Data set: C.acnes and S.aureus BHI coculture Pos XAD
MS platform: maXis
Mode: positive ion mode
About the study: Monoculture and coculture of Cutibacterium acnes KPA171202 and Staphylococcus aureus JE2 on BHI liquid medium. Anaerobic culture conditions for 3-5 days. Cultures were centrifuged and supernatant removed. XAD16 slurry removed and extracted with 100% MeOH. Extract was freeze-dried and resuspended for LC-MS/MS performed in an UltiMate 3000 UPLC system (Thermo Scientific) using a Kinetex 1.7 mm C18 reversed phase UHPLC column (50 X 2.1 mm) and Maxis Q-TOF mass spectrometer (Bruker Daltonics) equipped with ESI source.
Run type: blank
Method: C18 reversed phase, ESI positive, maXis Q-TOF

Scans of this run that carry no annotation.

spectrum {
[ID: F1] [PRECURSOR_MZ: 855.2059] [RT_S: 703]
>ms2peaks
• 855.207 | 1.000
• 355.069 | 0.226
• 356.069 | 0.190
• 357.067 | 0.180
• 359.028 | 0.136
• 299.060 | 0.112
• 361.025 | 0.093
• 300.060 | 0.079
• 223.062 | 0.077
• 285.008 | 0.067
• 360.027 | 0.067
• 373.093 | 0.063
• 371.101 | 0.057
• 358.067 | 0.056
• 431.089 | 0.056
• 301.058 | 0.047
• 372.102 | 0.040
• 167.053 | 0.039
}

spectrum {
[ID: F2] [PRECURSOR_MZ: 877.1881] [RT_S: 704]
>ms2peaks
• 541.121 | 1.000
• 542.121 | 0.401
• 359.055 | 0.378
• 467.102 | 0.364
• 543.119 | 0.298
• 433.076 | 0.271
• 468.105 | 0.176
• 360.057 | 0.123
• 469.102 | 0.103
• 434.074 | 0.099
• 544.115 | 0.082
• 615.143 | 0.070
• 616.141 | 0.051
• 361.054 | 0.047
• 435.071 | 0.046
• 211.023 | 0.045
• 285.035 | 0.042
• 617.126 | 0.040
}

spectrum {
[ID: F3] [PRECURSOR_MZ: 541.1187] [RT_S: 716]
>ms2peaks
• 541.119 | 1.000
• 301.056 | 0.143
• 299.057 | 0.106
• 167.052 | 0.094
• 302.059 | 0.085
• 300.060 | 0.075
• 241.089 | 0.049
• 169.053 | 0.041
• 346.975 | 0.036
• 418.031 | 0.028
• 283.043 | 0.028
• 239.107 | 0.025
• 347.965 | 0.022
• 417.028 | 0.019
• 267.012 | 0.018
• 355.066 | 0.018
• 221.080 | 0.018
• 284.046 | 0.018
}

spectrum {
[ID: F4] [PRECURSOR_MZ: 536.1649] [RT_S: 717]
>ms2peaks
• 299.059 | 1.000
• 167.055 | 0.335
• 300.062 | 0.266
• 344.976 | 0.203
• 281.050 | 0.184
• 301.058 | 0.159
• 359.026 | 0.155
• 415.035 | 0.130
• 239.094 | 0.105
• 149.044 | 0.062
• 225.042 | 0.061
• 345.976 | 0.052
• 223.065 | 0.047
• 417.029 | 0.046
• 489.267 | 0.043
• 283.028 | 0.039
• 360.036 | 0.038
• 168.054 | 0.036
}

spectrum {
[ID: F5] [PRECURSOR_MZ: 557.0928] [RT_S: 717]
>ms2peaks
• 160.032 | 1.000
• 483.263 | 0.411
• 511.247 | 0.341
• 557.094 | 0.225
• 555.275 | 0.220
• 133.082 | 0.193
• 300.127 | 0.182
• 219.064 | 0.164
• 441.187 | 0.159
• 484.258 | 0.152
}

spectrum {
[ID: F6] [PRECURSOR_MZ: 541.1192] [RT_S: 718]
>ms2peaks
• 541.118 | 1.000
• 301.058 | 0.121
• 300.061 | 0.075
• 167.053 | 0.064
• 299.060 | 0.063
• 302.060 | 0.046
• 168.055 | 0.044
• 169.052 | 0.035
• 346.977 | 0.030
• 283.049 | 0.018
• 347.973 | 0.017
• 417.033 | 0.017
• 344.981 | 0.017
• 225.041 | 0.016
• 360.034 | 0.016
• 281.053 | 0.015
• 284.032 | 0.015
• 282.050 | 0.013
}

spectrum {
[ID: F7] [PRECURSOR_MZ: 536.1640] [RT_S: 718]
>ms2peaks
• 299.061 | 1.000
• 167.054 | 0.364
• 300.061 | 0.258
• 344.974 | 0.182
• 415.033 | 0.132
• 239.095 | 0.128
• 301.058 | 0.115
• 281.049 | 0.110
• 225.040 | 0.094
• 359.026 | 0.089
• 149.043 | 0.066
• 283.032 | 0.055
• 223.061 | 0.049
• 416.034 | 0.045
• 168.053 | 0.038
• 345.975 | 0.036
• 360.027 | 0.035
• 221.085 | 0.035
}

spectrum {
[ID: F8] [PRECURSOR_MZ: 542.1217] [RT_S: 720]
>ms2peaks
• 542.120 | 1.000
• 167.056 | 0.105
• 301.057 | 0.090
• 302.060 | 0.065
• 299.059 | 0.063
• 347.977 | 0.049
• 285.031 | 0.046
• 169.048 | 0.036
• 303.057 | 0.035
• 281.050 | 0.033
• 300.063 | 0.033
• 346.974 | 0.031
• 168.049 | 0.030
• 241.087 | 0.026
• 284.044 | 0.026
• 499.265 | 0.026
• 251.025 | 0.025
• 345.984 | 0.025
}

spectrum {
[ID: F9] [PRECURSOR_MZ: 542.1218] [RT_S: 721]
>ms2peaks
• 542.116 | 1.000
• 167.054 | 0.079
• 301.057 | 0.073
• 346.974 | 0.050
• 168.056 | 0.046
• 311.291 | 0.040
• 256.262 | 0.034
• 303.057 | 0.033
• 302.057 | 0.032
• 500.275 | 0.032
• 202.992 | 0.030
• 507.108 | 0.029
• 241.110 | 0.029
• 164.997 | 0.028
• 200.951 | 0.027
• 299.189 | 0.027
• 497.828 | 0.026
• 477.006 | 0.025
}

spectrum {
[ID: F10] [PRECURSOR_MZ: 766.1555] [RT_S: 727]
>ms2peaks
• 766.159 | 1.000
• 223.061 | 0.182
• 301.062 | 0.168
• 357.067 | 0.161
• 224.062 | 0.103
• 356.073 | 0.075
• 361.032 | 0.063
• 302.055 | 0.059
• 299.076 | 0.055
• 355.066 | 0.052
• 358.067 | 0.052
• 359.025 | 0.048
• 300.061 | 0.046
• 292.860 | 0.043
• 371.098 | 0.043
• 287.000 | 0.041
• 432.087 | 0.040
• 374.097 | 0.039
}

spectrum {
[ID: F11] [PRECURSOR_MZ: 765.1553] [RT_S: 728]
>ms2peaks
• 765.157 | 1.000
• 223.062 | 0.162
• 299.060 | 0.136
• 355.068 | 0.122
• 300.062 | 0.115
• 225.041 | 0.105
• 356.072 | 0.102
• 301.059 | 0.099
• 357.067 | 0.097
• 225.059 | 0.086
• 358.065 | 0.074
• 224.060 | 0.062
• 359.026 | 0.058
• 227.031 | 0.055
• 373.098 | 0.052
• 302.052 | 0.050
• 431.092 | 0.036
• 132.983 | 0.035
}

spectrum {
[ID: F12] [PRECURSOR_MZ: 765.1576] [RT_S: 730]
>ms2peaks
• 765.156 | 1.000
• 355.070 | 0.169
• 299.059 | 0.158
• 356.069 | 0.156
• 357.066 | 0.155
• 223.063 | 0.128
• 300.063 | 0.114
• 225.046 | 0.095
• 224.065 | 0.072
• 372.099 | 0.066
• 375.086 | 0.065
• 301.053 | 0.062
• 358.067 | 0.055
• 360.031 | 0.043
• 374.074 | 0.042
• 374.094 | 0.041
• 297.072 | 0.040
• 359.035 | 0.040
}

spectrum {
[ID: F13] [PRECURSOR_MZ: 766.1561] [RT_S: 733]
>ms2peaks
• 766.159 | 1.000
• 223.062 | 0.153
• 355.065 | 0.129
• 300.056 | 0.115
• 285.022 | 0.112
• 299.058 | 0.103
• 225.038 | 0.098
• 301.065 | 0.097
• 302.058 | 0.094
• 225.060 | 0.091
• 373.103 | 0.084
• 357.063 | 0.083
• 264.091 | 0.067
• 169.052 | 0.066
• 359.067 | 0.065
• 327.129 | 0.061
• 226.062 | 0.057
• 358.065 | 0.057
}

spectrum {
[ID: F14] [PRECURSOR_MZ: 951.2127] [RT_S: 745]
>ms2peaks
• 541.121 | 1.000
• 433.073 | 0.564
• 542.118 | 0.538
• 467.102 | 0.447
• 543.118 | 0.256
• 434.077 | 0.211
• 468.103 | 0.178
• 615.149 | 0.157
• 507.091 | 0.155
• 359.053 | 0.138
• 616.135 | 0.138
• 544.127 | 0.137
• 435.063 | 0.103
• 469.096 | 0.101
• 617.126 | 0.089
• 509.091 | 0.083
• 545.120 | 0.073
• 285.044 | 0.072
}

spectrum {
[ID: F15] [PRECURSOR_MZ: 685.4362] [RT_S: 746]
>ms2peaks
• 685.437 | 1.000
• 246.999 | 0.042
• 343.116 | 0.039
• 173.066 | 0.037
• 343.221 | 0.037
• 176.070 | 0.036
• 179.083 | 0.035
}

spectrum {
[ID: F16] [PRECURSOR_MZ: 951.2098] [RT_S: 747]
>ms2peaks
• 541.121 | 1.000
• 542.121 | 0.525
• 433.074 | 0.474
• 467.100 | 0.407
• 543.119 | 0.371
• 468.102 | 0.198
• 615.137 | 0.170
• 507.090 | 0.159
• 616.137 | 0.155
• 435.071 | 0.126
• 434.073 | 0.111
• 469.101 | 0.104
• 544.119 | 0.103
• 359.049 | 0.068
• 211.018 | 0.056
• 617.138 | 0.049
• 509.086 | 0.041
• 285.039 | 0.032
}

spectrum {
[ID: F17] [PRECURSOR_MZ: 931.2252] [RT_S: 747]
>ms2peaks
• 929.228 | 1.000
• 931.225 | 0.875
• 355.068 | 0.145
• 357.064 | 0.111
• 356.074 | 0.100
• 361.027 | 0.073
• 299.062 | 0.062
• 358.069 | 0.059
• 373.103 | 0.056
• 359.026 | 0.054
• 301.058 | 0.051
• 360.026 | 0.049
• 223.064 | 0.046
• 431.077 | 0.039
• 285.013 | 0.039
• 300.064 | 0.035
• 167.055 | 0.034
• 429.098 | 0.031
}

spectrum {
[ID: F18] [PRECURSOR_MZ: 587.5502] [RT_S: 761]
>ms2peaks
• 587.547 | 1.000
• 176.064 | 0.087
• 245.041 | 0.070
• 273.112 | 0.064
• 234.049 | 0.058
• 292.193 | 0.057
• 176.030 | 0.053
• 162.993 | 0.052
• 481.207 | 0.052
}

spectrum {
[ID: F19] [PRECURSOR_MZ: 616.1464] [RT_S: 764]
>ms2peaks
• 357.069 | 1.000
• 358.069 | 0.779
• 241.091 | 0.637
• 301.062 | 0.567
• 240.093 | 0.563
• 239.093 | 0.520
• 356.068 | 0.482
• 300.063 | 0.479
• 287.006 | 0.466
• 285.007 | 0.413
• 299.058 | 0.380
• 420.991 | 0.348
• 359.065 | 0.335
• 616.147 | 0.326
• 167.056 | 0.317
• 286.009 | 0.301
• 355.072 | 0.277
• 421.992 | 0.269
}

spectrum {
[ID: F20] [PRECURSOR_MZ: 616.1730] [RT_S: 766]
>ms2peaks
• 357.067 | 1.000
• 358.067 | 0.769
• 167.055 | 0.725
• 301.057 | 0.604
• 287.007 | 0.570
• 356.070 | 0.503
• 239.094 | 0.479
• 240.095 | 0.464
• 241.093 | 0.437
• 285.008 | 0.386
• 359.063 | 0.385
• 300.060 | 0.353
• 299.061 | 0.330
• 421.990 | 0.315
• 286.006 | 0.306
• 302.059 | 0.305
• 355.072 | 0.302
• 422.990 | 0.298
}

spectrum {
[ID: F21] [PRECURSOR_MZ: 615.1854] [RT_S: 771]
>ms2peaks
• 357.068 | 1.000
• 301.059 | 0.678
• 239.096 | 0.653
• 356.069 | 0.525
• 285.011 | 0.404
• 358.065 | 0.403
• 241.094 | 0.402
• 300.062 | 0.388
• 240.096 | 0.381
• 355.067 | 0.380
• 287.005 | 0.371
• 286.005 | 0.361
• 299.061 | 0.357
• 167.055 | 0.276
• 420.991 | 0.269
• 168.058 | 0.224
• 303.020 | 0.214
• 169.054 | 0.208
}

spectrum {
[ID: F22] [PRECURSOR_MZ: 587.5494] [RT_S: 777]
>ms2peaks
• 587.549 | 1.000
• 176.065 | 0.037
• 318.996 | 0.028
• 248.989 | 0.022
• 132.987 | 0.020
• 142.985 | 0.019
}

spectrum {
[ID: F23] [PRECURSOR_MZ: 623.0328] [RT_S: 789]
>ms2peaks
• 623.031 | 1.000
• 540.006 | 0.917
• 477.990 | 0.409
• 558.017 | 0.313
• 393.970 | 0.197
• 475.994 | 0.180
• 413.978 | 0.165
• 455.987 | 0.163
• 415.975 | 0.153
• 541.010 | 0.126
• 331.954 | 0.115
• 351.962 | 0.111
• 478.993 | 0.087
• 457.980 | 0.082
• 289.941 | 0.079
• 395.969 | 0.059
• 248.978 | 0.050
• 349.961 | 0.049
}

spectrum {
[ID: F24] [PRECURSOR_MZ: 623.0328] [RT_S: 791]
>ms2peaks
• 540.006 | 1.000
• 623.031 | 0.989
• 477.989 | 0.371
• 558.015 | 0.343
• 475.990 | 0.217
• 393.971 | 0.204
• 455.985 | 0.166
• 413.975 | 0.122
• 415.972 | 0.119
• 541.004 | 0.102
• 331.952 | 0.088
• 351.958 | 0.077
• 457.981 | 0.063
• 289.944 | 0.058
• 373.962 | 0.051
• 395.966 | 0.049
• 411.981 | 0.045
• 329.955 | 0.043
}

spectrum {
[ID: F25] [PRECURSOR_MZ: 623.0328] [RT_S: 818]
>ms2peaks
• 540.006 | 1.000
• 623.032 | 0.973
• 477.988 | 0.404
• 558.016 | 0.366
• 393.971 | 0.262
• 475.993 | 0.235
• 455.987 | 0.220
• 413.975 | 0.172
• 415.971 | 0.163
• 331.953 | 0.129
• 541.009 | 0.125
• 289.942 | 0.073
• 351.960 | 0.069
• 457.981 | 0.059
• 291.938 | 0.053
• 478.990 | 0.053
• 373.964 | 0.050
• 125.991 | 0.047
}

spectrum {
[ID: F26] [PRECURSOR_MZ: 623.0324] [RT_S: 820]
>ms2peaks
• 540.006 | 1.000
• 623.033 | 0.992
• 477.988 | 0.394
• 558.015 | 0.312
• 393.970 | 0.232
• 475.993 | 0.223
• 455.988 | 0.173
• 415.972 | 0.155
• 413.976 | 0.147
• 541.007 | 0.110
• 331.952 | 0.106
• 351.961 | 0.071
• 457.983 | 0.064
• 289.944 | 0.061
• 269.938 | 0.050
• 559.019 | 0.047
• 290.925 | 0.045
• 478.991 | 0.045
}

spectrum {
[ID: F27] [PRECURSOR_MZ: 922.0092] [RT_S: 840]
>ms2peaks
• 922.011 | 1.000
• 603.192 | 0.079
• 622.016 | 0.075
• 211.147 | 0.067
• 301.093 | 0.058
• 787.538 | 0.054
• 317.051 | 0.053
• 729.933 | 0.053
• 303.858 | 0.052
• 244.149 | 0.051
• 125.033 | 0.050
• 528.834 | 0.050
• 552.959 | 0.050
• 698.448 | 0.050
}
